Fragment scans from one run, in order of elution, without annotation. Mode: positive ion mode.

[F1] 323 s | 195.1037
ProductMz: 77.017 84.940 91.033 95.033 107.032 116.912 124.094 135.029 135.873 136.030 136.881 158.015 158.914 164.061 168.921 181.007
height: 7 8 7 16 75 8 7 100 9 11 4 5 5 9 7 6

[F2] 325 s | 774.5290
ProductMz: 90.958 128.936 157.067 158.943 176.014 187.017 200.939 205.069 219.115 226.939 228.949 263.187 300.894 382.894 388.852 405.261 428.219 428.857 437.192 438.197 439.114 439.199 440.954 441.195 454.863 456.830 475.238 502.858 504.791 506.807 530.833 560.798 582.857 594.757 605.234 629.805
height: 4 4 5 5 4 5 10 4 6 12 6 4 5 4 5 6 5 5 100 36 4 15 5 7 6 8 8 6 5 7 4 4 5 4 4 4

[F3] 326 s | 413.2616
ProductMz: 80.932 82.959 83.028 95.074 104.045 119.069 120.074 128.937 135.067 162.905 196.963 250.916 254.944 277.167 348.881 356.886 361.296 394.303 413.263
height: 19 6 7 10 7 100 20 7 16 5 6 12 6 6 7 8 4 7 37

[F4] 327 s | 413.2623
ProductMz: 84.941 90.954 107.068 119.069 120.071 135.064 162.911 176.879 176.968 217.027 236.091 240.924 250.923 330.176 331.211 352.867 361.030 413.258
height: 8 5 11 100 5 19 6 5 4 5 5 3 6 6 4 4 4 23

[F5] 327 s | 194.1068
ProductMz: 79.034 80.973 84.917 107.032 107.061 108.034 111.028 120.051 121.014 135.028 136.032 138.999 142.978 149.042 169.118 170.978 194.108
height: 6 5 5 80 7 5 5 6 5 100 19 8 4 6 6 4 4

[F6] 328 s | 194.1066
ProductMz: 83.920 95.031 107.032 116.041 124.935 135.029 139.021 147.102 148.097 149.045 154.108 162.907 175.136 194.106
height: 8 5 29 7 8 100 5 4 7 7 5 6 5 19

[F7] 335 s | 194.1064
ProductMz: 84.940 90.928 95.027 101.923 105.051 107.032 108.032 133.048 135.028 136.027 151.059 154.060 188.913 194.104
height: 7 7 7 8 6 72 7 6 100 11 7 7 4 19

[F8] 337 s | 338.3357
ProductMz: 79.034 81.051 82.928 83.028 83.066 85.080 86.039 93.057 95.068 97.081 107.067 110.056 111.062 111.102 114.075 128.097 135.103 136.108 143.070 149.118 153.113 164.136 165.148 171.966 177.157 181.145 206.191 208.967 210.178 211.049 227.933 245.214 296.146 303.290 313.013 338.335
height: 10 27 11 6 100 51 10 15 19 24 25 9 22 6 18 14 32 9 16 8 6 8 9 8 12 22 7 9 6 9 8 8 8 7 7 42

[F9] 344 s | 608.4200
ProductMz: 109.084 121.084 135.102 147.104 161.119 163.131 175.134 195.126 221.145 229.186 235.160 236.164 243.200 247.159 249.175 261.178 321.244 339.263 357.273 358.277 359.279 394.262 403.264 403.766 412.265 412.775 413.233 431.242 432.247 449.255 450.257 455.259 467.264 468.269 469.280 599.925
height: 2 1 3 2 2 1 1 2 3 2 2 1 2 3 2 3 1 2 100 26 3 2 2 1 2 2 1 14 5 28 6 1 10 3 2 2

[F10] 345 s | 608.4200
ProductMz: 135.099 175.139 181.107 195.127 207.127 211.135 235.159 243.201 247.161 261.173 263.191 275.191 339.262 340.265 357.274 358.276 359.280 375.276 394.255 394.767 403.262 403.764 404.261 412.265 412.765 413.235 421.775 431.243 432.251 449.253 450.257 451.253 467.263 468.274 599.910 608.420
height: 2 2 1 3 1 1 1 1 2 3 1 3 7 1 100 28 5 1 2 2 6 2 2 4 1 4 3 13 2 23 7 1 12 2 2 2

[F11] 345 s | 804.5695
ProductMz: 357.272 415.278 416.281 417.286 433.289 434.292 608.418 608.923 609.421
height: 3 100 19 2 16 3 2 3 1

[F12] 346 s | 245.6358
ProductMz: 79.033 81.050 83.067 91.035 93.052 95.067 107.067 119.072 130.030 131.069 133.083 135.104 136.032 147.101 148.042 149.121 151.022 161.083 161.119 164.068 166.068 170.064 171.074 172.062 177.029 177.073 184.081 187.135 197.092 207.112 216.113 225.123 234.125 235.094 243.133 243.198
height: 24 39 20 21 35 69 38 33 22 23 32 21 24 45 14 17 13 17 30 17 14 54 29 17 19 40 21 44 26 15 19 100 32 31 17 51

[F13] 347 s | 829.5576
ProductMz: 83.064 124.103 129.093 189.158 357.270 358.272 415.274 416.281 416.754 433.279 434.301 437.188 437.260 438.193 438.263 439.270 441.223 450.269 455.275 456.268 478.286 514.203 537.263 599.870 617.882 618.401 627.390 635.375 739.656 741.794 755.508 757.535 758.528 829.562
height: 1 1 2 2 4 2 11 4 1 2 1 32 100 9 34 5 1 1 2 1 1 1 1 1 1 2 1 1 1 1 1 2 2 9

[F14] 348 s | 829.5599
ProductMz: 202.007 204.893 264.152 324.150 358.279 364.151 392.166 415.278 417.291 433.281 434.267 434.430 435.229 437.190 437.260 438.158 438.195 438.264 439.202 439.267 440.247 449.261 455.271 521.344 544.024 626.909 627.387 636.374 757.514 758.538 783.423 793.532 825.538 826.543 827.536 829.559
height: 1 1 2 1 2 1 2 17 1 2 1 2 1 44 100 2 11 30 3 4 2 1 3 1 1 1 2 3 4 2 2 2 2 2 2 41

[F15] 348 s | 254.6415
ProductMz: 79.034 81.050 83.066 93.050 95.066 107.068 135.046 135.100 142.030 143.042 144.049 149.117 157.057 159.059 161.059 161.116 167.025 170.067 171.072 173.066 175.134 177.073 178.078 179.077 182.085 184.081 191.021 197.037 207.049 207.115 216.114 225.122 233.067 234.123 243.130 253.096
height: 12 34 17 18 20 16 11 13 14 22 14 24 16 20 14 15 23 16 22 16 15 33 29 15 16 24 14 11 15 15 12 100 11 28 11 10

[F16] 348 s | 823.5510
ProductMz: 357.274 358.270 385.224 415.282 416.277 431.131 431.253 432.265 437.127 437.184 437.266 438.256 446.204 449.260 450.265 450.299 455.275 467.265 547.231 549.243 599.170 607.926 616.175 618.390 618.882 619.917 620.379 627.385 627.892 628.391 628.908 657.013 757.510 800.403 810.578 823.541
height: 5 7 3 12 8 3 42 8 3 4 29 4 4 17 3 3 4 12 3 3 3 5 4 8 3 5 3 16 21 7 7 4 2 5 5 100

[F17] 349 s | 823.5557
ProductMz: 125.050 212.270 257.210 335.143 358.281 415.277 420.717 429.262 430.524 431.258 432.252 433.282 437.142 437.193 437.264 438.267 440.246 449.251 450.255 467.267 468.231 469.275 470.241 505.248 601.872 609.385 609.886 619.397 619.898 627.318 627.395 627.888 628.400 628.911 629.378 766.815
height: 13 10 8 9 9 41 9 8 11 66 13 24 9 34 100 23 12 31 10 36 9 10 11 8 9 9 14 12 12 11 82 51 47 26 18 10

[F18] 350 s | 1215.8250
ProductMz: 431.252 437.262 449.255 627.393 627.901 823.544 824.039 824.547 825.547 826.552 827.535 828.564 829.562 830.564
height: 3 25 2 2 2 100 1 52 18 3 1 1 47 8

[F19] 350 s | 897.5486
ProductMz: 120.064 183.833 184.057 207.091 319.208 330.095 332.291 357.273 415.267 434.288 437.264 438.271 449.256 450.257 468.277 477.261 484.273 501.225 502.814 505.248 507.185 539.246 628.402 643.259 659.714 698.364 755.137 834.444 847.520 851.004 851.546 852.544 853.543 853.597 854.499 866.033
height: 8 7 7 10 6 5 7 6 4 10 18 19 6 5 8 5 5 4 6 8 5 6 7 10 4 6 5 5 15 6 100 43 14 14 10 7

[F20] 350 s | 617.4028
ProductMz: 102.987 133.089 149.118 161.117 187.137 207.125 221.146 223.138 244.205 248.972 275.196 287.942 297.263 333.947 357.272 358.275 366.243 409.178 411.189 415.283 415.971 417.279 429.208 431.195 431.244 435.979 449.253 475.996 477.986 493.468 519.028 540.014 557.166 558.024 559.039 585.240
height: 13 15 31 14 13 24 31 17 15 19 20 19 17 13 100 27 13 26 76 46 17 24 48 19 13 13 35 21 31 21 13 33 22 35 15 17

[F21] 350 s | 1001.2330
ProductMz: 137.881 175.133 215.163 258.217 340.251 357.274 358.285 403.279 420.855 422.270 449.254 509.225 565.835 572.555 573.228 591.143 599.416 600.429 601.911 607.744 608.420 608.923 609.206 609.424 609.918 610.372 610.413 612.047 686.405 805.572 806.081 806.549 823.544 823.608 824.556 935.101
height: 2 2 3 2 3 19 5 4 2 5 3 3 3 4 3 2 4 3 2 2 92 100 5 36 13 2 3 2 3 2 3 3 7 2 7 2

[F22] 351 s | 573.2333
ProductMz: 80.929 90.961 101.043 125.003 130.091 152.038 162.061 175.131 179.054 182.028 182.068 229.141 236.166 264.135 304.900 415.275 416.285 431.241 437.262 437.330 438.266 439.271 449.250 467.265 468.729 478.296 505.260 522.271 529.191 529.225 541.250 555.011 557.118
height: 6 9 8 6 7 4 6 8 8 7 13 7 11 8 4 28 8 10 100 5 29 5 5 4 4 4 15 10 4 6 5 7 5

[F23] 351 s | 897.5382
ProductMz: 87.035 171.107 249.139 342.893 358.276 368.120 395.220 415.262 437.257 439.253 454.175 500.264 505.176 505.255 513.234 524.461 563.216 573.232 627.437 661.025 712.370 720.182 721.315 732.695 824.557 846.522 847.384 848.549 851.537 852.541 853.538 853.595 854.555 862.485 864.501 871.277
height: 9 9 7 5 4 4 6 5 15 6 8 4 9 13 5 8 7 6 7 5 6 5 8 7 5 5 7 8 100 39 11 9 5 5 5 5

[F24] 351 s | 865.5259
ProductMz: 80.929 82.924 107.951 143.062 175.074 226.937 259.152 310.999 343.202 357.271 398.883 415.477 431.244 437.259 437.297 438.265 449.262 468.264 469.333 473.239 474.238 474.330 475.233 475.803 476.295 492.244 570.797 624.303 632.357 648.354 649.901 656.407 687.214 800.145 823.514 823.546
height: 9 6 5 5 4 4 6 5 3 9 3 4 5 18 5 16 4 5 5 100 21 8 33 5 7 4 6 3 3 3 5 5 4 5 3 3

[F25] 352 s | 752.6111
ProductMz: 129.088 165.081 170.989 265.985 267.756 342.181 357.197 357.273 360.318 361.321 365.145 381.143 413.987 415.191 415.278 416.284 417.264 417.292 418.285 431.245 433.283 434.299 435.304 437.177 437.248 449.245 452.198 517.186 548.250 626.182 638.695 649.872 660.449 671.175 684.057 694.705
height: 6 7 5 5 5 6 4 18 42 8 5 4 4 7 100 38 6 7 4 4 18 4 5 6 6 6 8 4 5 5 5 6 5 4 6 10

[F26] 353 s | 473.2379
ProductMz: 80.927 83.039 209.138 215.167 223.096 238.054 250.164 328.915 331.102 379.236 395.216 398.258 405.223 411.190 413.232 414.972 415.279 416.278 417.302 431.240 432.237 433.289 434.287 437.263 439.240 449.176 449.248 450.240 455.318 467.270
height: 7 5 3 6 4 3 5 3 4 4 4 4 4 4 16 4 100 11 6 40 5 6 6 9 3 2 17 4 3 5

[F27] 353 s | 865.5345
ProductMz: 80.927 82.925 90.958 211.016 218.912 226.948 276.981 357.273 415.284 437.254 438.259 439.274 471.168 473.238 473.316 474.240 475.231 476.236 479.005 490.160 497.220 521.240 542.218 573.238 579.179 639.349 680.797 748.228 755.153 765.199 779.088 804.418 807.552 846.520 851.314 862.476
height: 8 17 7 4 7 5 4 6 5 6 12 7 9 100 5 38 32 19 5 9 5 5 5 5 4 5 4 5 5 7 4 6 5 5 6 5

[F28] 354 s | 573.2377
ProductMz: 120.972 128.935 161.004 167.073 263.114 266.061 298.891 336.184 357.272 414.238 415.282 416.275 429.193 431.238 432.239 433.734 437.264 438.265 439.237 439.276 449.185 449.257 455.276 467.262 471.180 478.290 489.197 490.719 505.248 506.264 507.235 513.163 513.229 573.235
height: 6 5 5 8 8 4 5 6 5 8 4 5 7 5 5 9 100 35 8 4 5 12 5 4 6 4 6 23 21 5 8 4 7 6

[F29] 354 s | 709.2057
ProductMz: 158.951 200.939 208.899 225.061 226.940 231.086 299.032 310.924 318.895 320.876 321.140 321.235 344.097 361.293 361.327 366.944 377.044 415.279 416.882 433.291 434.894 437.261 438.258 438.898 449.260 491.232 505.244 517.202 517.418 535.205 567.386 570.262 573.233 574.244 591.197 707.460
height: 10 11 7 10 8 10 11 7 6 13 6 10 11 12 8 8 10 8 11 8 10 100 18 8 7 7 50 8 7 6 9 8 17 8 9 9

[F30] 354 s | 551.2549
ProductMz: 155.066 162.892 220.918 232.916 283.232 288.899 344.170 345.140 354.976 363.879 377.204 397.012 413.233 415.285 419.196 433.287 437.259 438.265 440.764 455.272 475.226 478.245 481.684 489.202 490.051 491.737 505.243 507.202 507.249 516.220 517.212 533.326 538.228
height: 6 5 3 5 4 4 6 5 7 4 3 5 5 4 5 7 100 15 4 5 6 11 9 6 5 6 4 5 5 5 4 6 5

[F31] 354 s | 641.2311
ProductMz: 80.926 81.051 90.958 140.944 170.145 197.115 226.935 249.958 259.124 262.915 301.061 322.134 326.171 388.971 398.836 415.950 416.271 437.181 437.258 438.265 473.244 505.251 506.261 549.174 553.207 555.180 558.185 561.200 565.211 573.243 579.186 580.163 599.181 599.255 601.190 639.214
height: 6 9 15 6 11 7 6 6 6 6 5 7 9 8 5 9 10 6 100 20 5 30 8 5 6 8 9 8 7 26 6 10 7 6 5 5

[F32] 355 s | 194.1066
ProductMz: 81.050 98.042 100.918 107.033 114.903 121.956 134.082 135.028 135.102 136.032 148.067 152.076 163.012
height: 4 8 8 65 7 7 8 100 14 7 9 7 6

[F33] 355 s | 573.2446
ProductMz: 80.926 115.058 165.974 174.942 181.070 236.913 238.906 313.323 330.885 357.276 369.271 415.274 433.156 437.197 437.263 438.268 449.085 450.264 454.240 455.265 466.853 472.241 477.737 484.788 489.197 496.968 498.247 505.242 528.161 529.201 531.189 531.782 533.021 537.212 549.175 570.239
height: 6 9 8 6 5 9 5 6 6 7 5 5 7 5 100 19 5 12 6 6 5 5 7 11 7 7 7 8 5 12 6 7 10 8 8 5

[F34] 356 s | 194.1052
ProductMz: 94.047 95.029 106.058 107.030 107.955 108.034 109.020 135.029 136.028 176.921 184.016 187.926 194.108
height: 8 7 5 43 4 17 7 100 5 4 8 8 15

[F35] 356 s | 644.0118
ProductMz: 174.943 236.899 270.859 304.907 304.951 309.150 310.920 324.883 356.851 362.330 413.248 415.273 436.676 436.832 437.258 438.184 438.267 441.873 447.215 455.278 467.275 498.203 505.249 506.253 539.166 547.884 553.218 560.140 560.189 573.245 574.238 579.181 582.947 597.207 618.070 632.197
height: 14 8 11 8 8 10 8 8 7 9 10 14 8 11 100 6 67 8 13 10 11 9 31 12 9 12 6 12 13 14 13 10 10 7 10 8

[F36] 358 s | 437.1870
ProductMz: 98.085 109.084 135.100 164.906 184.873 186.942 188.908 190.152 194.921 208.062 215.168 218.037 235.055 239.870 255.160 302.819 302.938 303.121 304.881 309.116 330.999 336.978 348.980 358.079 365.148 367.189 370.800 416.205 437.190
height: 9 9 8 8 8 7 5 7 9 8 6 12 10 6 8 11 9 11 8 10 10 6 8 7 7 9 8 11 100

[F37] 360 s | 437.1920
ProductMz: 90.958 98.015 128.052 156.943 162.981 163.058 167.100 168.926 176.922 217.175 231.039 241.121 242.114 242.862 264.121 357.273 393.251 419.203 432.701 437.189
height: 11 13 4 9 8 9 9 9 9 5 9 10 7 11 8 11 9 6 7 100

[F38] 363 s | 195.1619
ProductMz: 77.020 97.971 107.031 109.057 134.016 135.027 139.092 146.067 169.127 170.948 177.089
height: 12 5 39 8 8 100 7 5 7 7 6

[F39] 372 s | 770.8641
ProductMz: 86.077 90.959 158.954 179.055 226.941 248.094 292.968 294.877 300.909 310.919 339.249 343.132 362.922 369.898 388.808 392.898 416.903 430.926 437.188 438.193 438.944 446.899 452.853 458.840 459.154 459.187 472.900 485.074 488.038 503.773 518.865 632.887 638.384 659.375 672.855 678.792
height: 4 5 8 5 45 8 8 7 8 8 5 5 10 7 5 4 6 7 100 4 4 8 6 7 6 4 6 7 5 5 7 4 6 11 5 5

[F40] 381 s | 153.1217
ProductMz: 82.044 83.992 96.062 98.068 111.077 125.094 135.035 137.091 153.122
height: 11 10 4 8 7 20 5 8 100

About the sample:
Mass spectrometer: maXis
Method: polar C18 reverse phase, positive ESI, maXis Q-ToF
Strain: Gardnerella vaginalis JCP8066
Medium: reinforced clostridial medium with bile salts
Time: 72 h anaerobic incubation
Extract: methanol
Run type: medium control
Title: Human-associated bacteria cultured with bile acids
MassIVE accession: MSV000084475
